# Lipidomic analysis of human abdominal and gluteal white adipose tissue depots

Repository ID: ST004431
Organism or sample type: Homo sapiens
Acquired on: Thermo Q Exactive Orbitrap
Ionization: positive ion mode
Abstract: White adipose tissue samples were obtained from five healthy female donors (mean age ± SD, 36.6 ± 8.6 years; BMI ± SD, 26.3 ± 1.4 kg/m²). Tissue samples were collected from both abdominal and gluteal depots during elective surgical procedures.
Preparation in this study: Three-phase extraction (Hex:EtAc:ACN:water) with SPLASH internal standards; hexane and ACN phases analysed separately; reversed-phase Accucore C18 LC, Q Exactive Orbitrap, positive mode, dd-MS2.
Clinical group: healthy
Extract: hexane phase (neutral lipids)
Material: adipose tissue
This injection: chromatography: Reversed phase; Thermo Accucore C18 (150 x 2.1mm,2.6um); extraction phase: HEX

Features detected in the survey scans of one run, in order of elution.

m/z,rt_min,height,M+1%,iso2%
257.1001,26.91,1.3e5,-,-
903.7483,26.91,1.3e5,-,-
862.7508,26.91,1.0e5,-,-
565.5685,26.96,2.2e5,-,-
865.7705,26.96,8.8e4,-,-
257.1905,27.00,1.8e5,-,-
612.1840,27.00,1.5e5,-,-
336.3114,27.00,1.3e5,-,-
291.8722,27.00,9.6e4,-,-
978.9444,27.04,4.4e5,69,-
624.2377,27.04,4.2e5,-,-
922.9185,27.04,3.5e5,55,-
927.8739,27.04,2.3e5,-,-
983.9003,27.04,1.9e5,55,-
284.2954,27.09,4.3e5,-,-
684.2045,27.09,3.7e5,-,-
300.2176,27.09,8.5e4,-,-
1059.0077,27.14,5.6e5,71,33
536.1669,27.14,1.8e5,-,-
1063.9630,27.14,1.8e5,-,-
270.2798,27.14,1.5e5,-,-
281.8434,27.14,8.9e4,-,-
1153.1234,27.18,2.2e5,83,-
611.1865,27.18,2.0e5,-,-
1175.1045,27.18,1.3e5,-,-
359.8596,27.18,1.1e5,-,-
319.2850,27.18,1.1e5,-,-
450.3589,27.18,1.1e5,-,-
819.7297,27.18,1.0e5,-,-
896.7737,27.18,9.1e4,-,-
604.5397,27.18,8.5e4,-,-
855.7426,27.23,7.9e5,59,-
420.3199,27.23,2.3e5,-,-
839.8371,27.23,1.8e5,-,-
287.2223,27.23,1.3e5,-,-
665.4621,27.23,1.0e5,-,-
285.2988,27.23,9.9e4,-,-
392.7964,27.23,8.7e4,-,-
881.7590,27.27,1.7e6,63,-
313.1440,27.27,1.5e6,-,-
